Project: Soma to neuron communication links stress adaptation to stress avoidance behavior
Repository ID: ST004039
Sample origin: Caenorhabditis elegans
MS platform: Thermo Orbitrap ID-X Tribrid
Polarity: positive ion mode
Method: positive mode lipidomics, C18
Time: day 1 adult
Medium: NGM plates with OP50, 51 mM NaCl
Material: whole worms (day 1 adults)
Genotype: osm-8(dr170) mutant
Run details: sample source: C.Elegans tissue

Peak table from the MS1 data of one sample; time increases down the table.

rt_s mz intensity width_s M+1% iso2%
228 363.2375 2.2e5 12 - -
228 592.3594 2.2e5 11 - -
228 866.5168 2.2e5 37 - -
228 830.5181 2.1e5 41 - -
228 630.3758 1.3e5 14 - -
228 728.4495 1.2e5 21 - -
228 486.4149 1.2e5 26 - -
228 394.3314 1.1e5 9 - -
228 325.3099 1.1e5 26 - -
229 338.3416 4.8e5 9 - -
229 478.4379 3.3e5 6 - -
229 377.3260 3.2e5 8 - -
229 818.4959 1.8e5 12 - -
229 484.4357 1.6e5 55 - -
229 682.4355 1.5e5 9 110 -
229 716.5504 1.5e5 11 - -
229 656.3901 1.4e5 12 - -
229 412.3782 1.3e5 56 - -
229 486.3786 1.1e5 30 - -
229 874.5459 9.7e4 17 - -
231 427.2638 4.2e5 6 97 -
231 428.3731 4.1e5 8 - -
231 626.0531 3.3e5 12 94 -
231 415.3204 2.5e5 6 - -
231 876.5397 2.3e5 32 70 -
231 356.3521 2.2e5 18 - -
231 672.5249 1.9e5 26 - -
231 900.5586 1.7e5 35 - -
231 423.3828 1.7e5 56 - -
231 800.5051 1.3e5 30 - -
231 837.5465 1.1e5 14 - -
231 423.3465 9.9e4 11 - -
232 407.2553 4.9e5 8 - -
232 688.4543 4.4e5 9 50 -
232 730.4652 3.8e5 8 - -
232 354.3365 3.4e5 8 - -
232 470.3238 3.3e5 6 - -
232 644.3915 2.1e5 14 - -
232 425.2658 1.5e5 6 - -
232 650.4391 1.3e5 11 - -
232 542.4776 1.1e5 64 - -
232 1024.1523 1.1e5 6 - -
234 796.9867 3.8e5 6 111 -
234 333.2998 3.7e5 6 - -
234 838.5225 3.4e5 15 40 -
234 856.5328 2.7e5 38 59 -
234 577.3603 2.6e5 6 - -
234 299.2579 2.5e5 8 - -
234 704.4493 2.3e5 17 - -
234 350.3263 2.2e5 11 - -
234 519.8268 2.1e5 6 - -
234 826.5224 2.0e5 49 - -
234 592.7145 1.9e5 14 86 -
234 480.3080 1.6e5 8 - -
234 898.5434 1.4e5 30 - -
234 339.3256 1.3e5 20 - -
234 694.4285 1.3e5 8 - -
234 893.5352 1.1e5 12 - -
234 426.2695 1.0e5 6 - -
234 847.5517 9.7e4 6 - -
235 938.5760 4.9e5 11 102 -
235 1069.6811 4.9e5 8 43 -
235 535.3439 4.0e5 6 44 -
235 628.4991 2.9e5 14 - -
235 444.4044 2.7e5 14 - -
235 794.4965 1.7e5 15 - -
235 531.2738 1.6e5 18 - -
235 788.5065 1.1e5 15 - -
235 351.3253 1.0e5 20 - -
235 407.3517 1.0e5 11 - -
237 854.0024 4.9e5 9 79 -
237 803.9947 3.8e5 11 102 -
237 888.5669 3.0e5 17 124 -
237 828.5382 2.9e5 34 58 -
237 536.1068 1.6e5 12 - -
237 858.5491 1.6e5 35 - -
237 569.6711 1.5e5 9 82 -
237 390.3212 1.2e5 6 - -
237 973.1416 1.1e5 17 150 -
238 657.7565 5.9e5 5 90 -
238 986.1311 5.3e5 8 121 -
238 714.4718 4.7e5 14 28 -
238 584.4730 3.6e5 11 36 -
238 256.2633 2.5e5 81 - -
238 1071.2064 2.2e5 11 - -
238 714.1385 2.1e5 9 - -
238 714.8074 2.0e5 11 - -
238 832.5120 1.6e5 23 - -
238 498.4515 1.6e5 73 - -
238 313.1632 1.0e5 12 - -
240 676.4178 5.2e5 11 48 -
240 678.4341 2.9e5 6 - -
240 512.4671 2.8e5 11 - -
240 762.4904 1.5e5 6 - -
240 535.8563 1.3e5 8 104 -
240 702.4707 1.1e5 8 - -
240 882.5471 1.1e5 24 - -
240 255.1953 1.1e5 327 - -
240 460.2689 9.8e4 9 - -
241 660.4231 7.2e5 15 46 -
241 712.4543 5.3e5 17 30 -
241 540.4466 4.6e5 17 29 -
241 622.4074 2.4e5 9 47 -
241 832.5332 2.1e5 41 - -
241 632.3914 1.4e5 15 - -
241 808.5120 1.2e5 18 - -
243 550.3863 5.7e5 6 - -
243 452.3134 4.4e5 6 - -
243 855.5570 2.2e5 49 - -
244 870.5484 6.5e5 43 54 -
244 353.3412 5.5e5 47 - -
244 726.4700 5.0e5 8 51 -
244 686.4386 4.8e5 14 - -
244 496.4204 4.3e5 40 26 -
244 814.5226 3.6e5 14 38 -
244 618.3756 3.3e5 14 - -
244 566.3444 1.3e5 6 - -
244 820.5124 1.3e5 20 - -
246 413.3258 1.0e6 8 27 -
246 951.1284 9.6e5 15 125 -
246 588.4466 8.0e5 8 42 -
246 852.5377 7.4e5 30 48 -
246 501.3420 7.2e5 8 - -
246 634.4215 6.7e5 17 145 -
246 331.2055 6.5e5 8 - -
246 441.3208 5.3e5 8 - -
246 476.3942 5.1e5 8 24 -
246 431.3364 5.1e5 6 - -
246 1069.6807 3.8e5 6 78 43
246 544.3842 3.1e5 8 - -
246 384.3470 3.0e5 9 - -
246 381.2995 2.8e5 8 - -
246 476.3197 2.8e5 23 - -
246 476.0678 2.3e5 17 57 -
246 602.4622 2.2e5 8 - -
246 440.4094 2.2e5 23 - -
246 816.5388 1.9e5 23 54 -
246 535.8456 1.7e5 6 - -
246 574.4307 1.6e5 6 - -
246 831.5211 1.2e5 30 - -
246 289.1645 1.0e5 46 - -
247 434.0319 3.3e5 8 - -
247 433.7811 3.1e5 8 52 -
247 367.2265 1.4e5 6 - -
247 474.3787 1.2e5 8 - -
247 580.3594 1.1e5 6 - -
247 474.3057 1.1e5 49 - -
247 421.2626 1.0e5 14 - -
249 700.4542 8.1e5 8 41 -
249 676.4542 5.4e5 14 43 -
249 452.3943 5.0e5 11 - -
249 728.4866 1.8e5 11 - -
249 770.4960 1.3e5 26 - -
250 900.5338 9.0e5 8 45 -
250 1133.7201 4.6e5 8 62 -
250 567.3636 4.5e5 8 60 -
250 854.5535 4.1e5 49 - -
250 450.7707 3.4e5 6 55 -
250 804.5379 1.4e5 18 - -
250 738.4701 1.3e5 9 - -
252 858.5267 7.7e5 11 51 -
252 840.5162 6.0e5 8 49 -
252 509.3440 3.1e5 9 - -
252 504.3892 2.6e5 9 - -
252 1080.6672 2.3e5 17 - -
252 616.3663 2.1e5 8 - -
252 388.3419 2.0e5 6 - -
252 526.4826 1.3e5 59 - -
252 777.1623 9.6e4 11 - -
252 716.4860 9.6e4 6 - -
253 408.3681 3.1e5 12 - -
253 846.5487 2.5e5 23 43 -
253 720.4457 2.1e5 15 107 -
253 468.4408 1.6e5 72 - -
253 860.5646 1.2e5 17 - -
253 532.4206 1.1e5 9 - -
253 472.4358 9.7e4 29 - -
255 810.5271 2.2e5 62 - -
255 391.3416 1.8e5 24 - -
255 395.3515 1.6e5 17 - -
255 878.5537 1.5e5 35 - -
255 260.1491 1.2e5 342 - -
255 496.4353 1.1e5 38 - -
255 704.4861 9.8e4 9 - -
256 521.6569 8.2e5 8 110 -
256 702.4702 2.6e5 11 - -
256 347.2259 1.8e5 23 - -
256 1023.6509 1.1e5 14 - -
256 778.5022 9.8e4 11 - -
258 606.3757 3.5e5 8 - -
258 938.5758 2.6e5 6 71 -
258 1080.1656 2.1e5 14 97 -
258 626.3881 2.0e5 8 - -
258 538.3863 1.5e5 12 - -
258 347.3154 1.5e5 6 - -
258 687.1069 1.4e5 18 - -
258 658.4073 1.3e5 9 - -
258 379.3568 1.1e5 35 - -
258 758.4972 1.1e5 27 - -
259 796.5115 3.6e5 14 51 -
259 995.5919 3.0e5 8 103 -
259 564.6144 2.8e5 6 - -
259 752.1489 2.4e5 8 191 -
259 1127.7204 2.4e5 6 120 -
259 664.0637 1.9e5 11 93 -
259 364.3425 1.8e5 8 - -
259 842.5541 1.7e5 24 60 -
259 690.4695 1.3e5 14 - -
259 718.4648 1.2e5 9 - -
259 792.5377 1.1e5 9 - -
259 460.2691 9.9e4 32 - -
261 834.5276 3.6e5 38 53 -
261 398.3990 3.3e5 8 - -
261 830.5537 3.0e5 21 44 -
261 816.5165 1.8e5 11 65 -
261 342.3001 1.4e5 8 - -
261 753.4884 1.1e5 9 - -
261 808.5309 1.1e5 11 145 -
261 815.5623 1.1e5 17 - -
261 746.4927 9.6e4 12 - -
263 840.5377 2.5e5 23 54 -
263 654.3317 2.1e5 8 - -
263 1030.1573 1.9e5 23 115 -
264 399.3102 9.2e5 8 25 -
264 444.3681 5.3e5 8 - -
264 431.3840 2.2e5 59 - -
264 486.4150 1.6e5 9 - -
264 661.4150 1.6e5 8 - -
264 287.1852 1.5e5 26 - -
264 687.7762 1.2e5 15 - -
264 776.5431 1.0e5 12 - -
266 496.3396 3.8e5 6 - -
266 630.7252 1.1e5 12 108 -
266 839.5257 9.8e4 18 - -
267 355.2266 3.5e5 6 - -
267 945.5840 2.3e5 11 101 -
267 822.5280 1.7e5 29 60 -
267 874.5795 1.3e5 15 72 -
269 488.3109 4.3e5 8 - -
269 786.5276 2.0e5 37 62 -
270 836.5430 7.9e5 29 47 -
270 884.5643 3.0e5 15 42 -
270 766.5014 2.3e5 9 47 -
273 740.4856 2.3e5 8 - -
273 856.5689 2.1e5 58 62 -
273 784.5118 1.7e5 24 - -
273 728.4863 1.3e5 11 - -
273 308.2066 1.1e5 40 - -
275 496.3395 6.7e5 6 28 -
275 728.8140 5.8e5 11 104 -
275 490.3265 5.2e5 6 - -
275 860.5425 3.4e5 23 57 -
275 802.5590 3.2e5 21 58 -
275 340.3572 2.4e5 6 - -
275 512.3070 1.4e5 11 - -
275 792.5171 1.2e5 14 - -
275 353.3048 1.2e5 6 - -
276 672.4322 8.6e5 17 - -
276 673.1007 6.4e5 9 - -
276 818.5539 4.8e5 17 45 -
276 444.3681 4.6e5 9 - -
276 842.5320 4.0e5 30 55 -
276 1092.7179 4.0e5 11 166 -
276 676.9330 3.7e5 8 53 -
276 504.5758 3.6e5 8 66 -
276 547.1132 3.3e5 9 - -
276 504.8266 3.2e5 9 - -
276 421.2919 2.2e5 6 - -
276 546.8623 2.1e5 11 80 -
276 811.5309 1.5e5 38 - -
276 1353.8617 1.4e5 8 - -
276 416.3369 1.2e5 21 - -
276 678.4335 1.2e5 6 - -
276 1019.6370 1.1e5 18 - -
276 372.3106 1.0e5 154 - -
278 564.4016 2.0e5 6 - -
278 1010.1506 1.9e5 18 - -
278 1221.7541 1.5e5 15 105 -
279 474.3132 9.5e5 6 29 -
279 519.3708 6.4e5 6 38 -
279 561.4177 3.3e5 8 - -
279 385.2371 2.6e5 8 - -
279 491.3398 2.2e5 6 - -
279 774.5275 2.1e5 23 54 -
279 815.1731 1.9e5 17 - -
279 367.2265 1.9e5 6 - -
279 742.5019 1.8e5 8 - -
279 528.4043 1.7e5 6 - -
279 486.3575 1.6e5 6 - -
279 496.2947 1.4e5 6 - -
279 575.4331 1.3e5 8 - -
279 502.3370 9.8e4 32 - -
281 812.5433 4.3e5 30 47 -
281 532.3659 3.1e5 6 - -
281 885.3662 3.1e5 6 62 -
281 930.4248 2.5e5 6 - -
281 628.1942 1.7e5 8 - -
281 886.5781 9.8e4 24 - -
282 422.3837 1.7e5 6 - -
284 395.3881 2.3e5 52 - -
284 860.5652 1.0e5 18 - -
285 846.8759 1.8e5 9 - -
287 818.5323 5.5e5 12 46 -
287 1009.6492 5.2e5 8 - -
287 457.2866 3.2e5 6 - -
287 504.5758 3.2e5 5 - -
287 673.4353 3.1e5 17 - -
287 635.4100 2.0e5 6 - -
287 1270.3130 1.5e5 8 - -
287 756.5166 1.3e5 27 - -
287 903.2585 1.3e5 6 - -
287 812.5079 1.2e5 27 - -
287 404.0627 1.2e5 17 - -
287 414.2484 9.8e4 61 - -
288 616.0498 8.7e5 8 114 -
288 298.3103 8.2e5 6 - -
288 800.5434 6.3e5 32 48 -
288 780.5171 3.0e5 11 69 -
288 462.2894 2.5e5 11 - -
290 798.5277 5.2e5 12 48 -
290 708.9529 4.2e5 6 71 -
290 676.9332 3.5e5 8 82 -
290 476.2850 2.6e5 263 - -
290 462.5400 2.2e5 8 - -
290 1352.8592 2.1e5 8 94 -
290 817.5780 2.0e5 23 - -
290 394.2432 2.0e5 266 - -
290 367.1725 2.0e5 24 - -
290 781.8346 1.8e5 23 - -
290 1137.1809 1.8e5 9 161 -
290 840.5157 1.7e5 14 62 -
290 396.2226 1.7e5 50 - -
290 377.2282 1.4e5 14 - -
290 351.1777 1.0e5 53 - -
290 496.3114 1.0e5 119 - -
290 501.2665 1.0e5 40 - -
290 409.2193 9.6e4 21 - -
291 385.1831 3.7e5 12 - -
291 436.2538 3.6e5 321 - -
291 341.1568 3.3e5 15 - -
291 434.2745 3.0e5 155 - -
291 397.1830 2.9e5 12 - -
291 357.1518 2.4e5 12 - -
291 443.2250 2.4e5 11 - -
291 345.1518 2.2e5 12 - -
291 383.1675 2.2e5 17 - -
291 441.2093 2.2e5 12 - -
291 378.2483 2.1e5 251 - -
291 415.1937 1.9e5 9 - -
291 323.1463 1.8e5 55 - -
291 297.1304 1.7e5 14 - -
291 369.1518 1.6e5 14 - -
291 403.1937 1.6e5 12 - -
291 343.1729 1.5e5 26 - -
291 267.1198 1.5e5 93 - -
291 419.1885 1.4e5 8 - -
291 439.2297 1.4e5 32 - -
291 355.1727 1.4e5 15 - -
291 309.1306 1.4e5 43 - -
291 325.1620 1.4e5 38 - -
291 427.1936 1.4e5 9 - -
291 483.2560 1.4e5 24 - -
291 437.2864 1.3e5 26 - -
291 421.2543 1.3e5 12 - -
291 292.1753 1.3e5 106 - -
291 420.2226 1.2e5 172 - -
291 453.2092 1.2e5 14 - -
291 457.2043 1.2e5 20 - -
291 276.1440 1.1e5 116 - -
291 513.2667 1.1e5 79 - -
291 359.1676 1.1e5 9 - -
291 401.2153 1.1e5 108 - -
291 440.4459 1.1e5 53 - -
291 313.1628 1.1e5 151 - -
291 423.1987 1.1e5 18 - -
291 302.1597 1.1e5 169 - -
291 281.0994 1.1e5 11 - -
291 489.2306 1.0e5 11 - -
291 762.5276 1.0e5 8 - -
291 536.3060 1.0e5 231 - -
291 265.1045 9.8e4 68 - -
291 450.2330 9.6e4 129 - -
293 832.5695 6.7e5 12 44 -
293 1183.7122 5.8e5 8 62 52
293 592.3592 5.1e5 8 80 -
293 411.2892 4.0e5 6 - -
293 449.3373 3.7e5 11 46 -
293 329.1568 3.3e5 20 - -
293 348.2014 3.1e5 399 - -
293 295.1150 3.0e5 11 - -
293 339.1412 2.7e5 20 - -
293 399.1988 2.6e5 11 - -
293 381.1882 2.4e5 12 - -
293 355.2267 2.4e5 6 - -
293 425.2143 2.3e5 14 - -
293 353.1569 2.3e5 18 - -
293 369.1882 2.0e5 23 - -
293 327.1412 2.0e5 24 - -
293 413.1781 2.0e5 9 - -
293 368.2277 2.0e5 87 - -
